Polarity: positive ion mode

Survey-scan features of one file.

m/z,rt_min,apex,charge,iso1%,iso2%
113.963,5.16,3.5e1,-,-,-
102.010,5.17,8.8e0,-,-,-
125.980,5.17,5.6e0,-,-,-
186.959,5.18,6.7e1,-,-,-
111.519,5.18,8.0e0,-,-,-
141.963,5.19,5.0e1,-,-,-
119.054,5.20,6.1e0,-,-,-
451.987,5.22,7.1e0,-,-,-
115.966,5.25,1.2e1,-,-,-
114.977,5.26,1.4e1,-,-,-
111.531,5.26,7.9e0,-,-,-
112.020,5.27,3.5e1,-,-,-
171.997,5.27,2.2e1,-,-,-
159.992,5.28,8.9e0,-,-,-
130.012,5.29,1.3e1,-,-,-
200.994,5.29,7.8e0,-,-,-
522.230,5.30,3.8e1,-,-,-
143.949,5.30,1.1e1,-,-,-
592.055,5.31,5.2e1,-,-,-
354.098,5.31,2.1e1,-,-,-
102.015,5.31,1.4e1,-,-,-
143.962,5.31,1.1e1,-,-,-
139.025,5.32,1.2e1,-,-,-
113.966,5.33,4.3e1,-,-,-
158.005,5.34,3.2e1,-,-,-
159.964,5.36,2.0e1,-,-,-
139.022,5.36,1.9e1,-,-,-
100.509,5.38,1.5e1,-,-,-
159.973,5.39,2.6e1,-,-,-
112.515,5.39,7.1e0,-,-,-
111.983,5.39,1.4e1,-,-,-
145.948,5.39,1.1e1,-,-,-
147.051,5.39,8.1e0,-,-,-
102.009,5.40,6.1e0,-,-,-
110.019,5.41,3.5e1,-,-,-
149.956,5.41,1.4e1,-,-,-
147.955,5.42,8.1e0,-,-,-
141.960,5.43,4.0e1,-,-,-
117.937,5.43,7.7e0,-,-,-
100.512,5.44,1.3e1,-,-,-
187.973,5.44,6.1e0,-,-,-
145.928,5.45,7.1e0,-,-,-
859.272,5.45,4.9e0,-,-,-
112.017,5.45,3.6e1,-,-,-
186.962,5.47,8.3e1,-,-,-
119.060,5.47,8.1e0,-,-,-
171.997,5.50,2.7e1,-,-,-
187.935,5.50,4.1e0,-,-,-
186.958,5.51,6.5e1,-,-,-
111.978,5.51,8.6e0,-,-,-
102.088,5.52,6.4e0,-,-,-
112.958,5.52,5.0e0,-,-,-
772.184,5.53,1.0e1,-,-,-
736.226,5.54,2.0e1,-,-,-
557.164,5.57,3.1e1,-,-,-
158.007,5.58,2.9e1,-,-,-
100.010,5.59,8.1e0,-,-,-
110.021,5.60,2.9e1,-,-,-
113.967,5.61,4.6e1,-,-,-
154.966,5.61,9.6e0,-,-,-
111.983,5.61,1.3e1,-,-,-
112.521,5.62,7.1e0,-,-,-
102.506,5.62,5.1e0,-,-,-
129.039,5.63,7.1e0,-,-,-
117.937,5.63,6.2e0,-,-,-
139.989,5.65,8.1e0,-,-,-
102.038,5.67,9.7e0,-,-,-
804.217,5.69,6.3e0,-,-,-
131.968,5.70,6.6e0,-,-,-
113.965,5.71,3.6e1,-,-,-
112.019,5.71,3.5e1,-,-,-
186.959,5.72,8.1e1,-,-,-
112.516,5.72,1.0e1,-,-,-
115.963,5.72,6.2e0,-,-,-
143.957,5.72,1.6e1,-,-,-
165.979,5.73,1.4e1,-,-,-
114.974,5.75,1.0e1,-,-,-
139.024,5.77,1.3e1,-,-,-
117.938,5.77,7.1e0,-,-,-
129.042,5.78,9.1e0,-,-,-
102.031,5.78,7.8e0,-,-,-
125.976,5.79,6.3e0,-,-,-
147.048,5.80,1.2e1,-,-,-
330.059,5.80,1.0e1,-,-,-
303.877,5.80,7.1e0,-,-,-
126.970,5.80,5.9e0,-,-,-
184.980,5.81,2.2e1,-,-,-
132.969,5.81,3.0e0,-,-,-
101.048,5.82,8.1e0,-,-,-
102.010,5.83,9.8e0,-,-,-
112.015,5.83,4.8e1,-,-,-
110.023,5.83,3.4e1,-,-,-
156.967,5.84,2.1e1,-,-,-
100.511,5.84,1.6e1,-,-,-
201.000,5.85,1.0e1,-,-,-
117.953,5.85,4.1e0,-,-,-
141.959,5.86,5.9e1,-,-,-
169.980,5.89,1.9e1,-,-,-
129.038,5.89,6.6e0,-,-,-
101.085,5.89,6.1e0,-,-,-
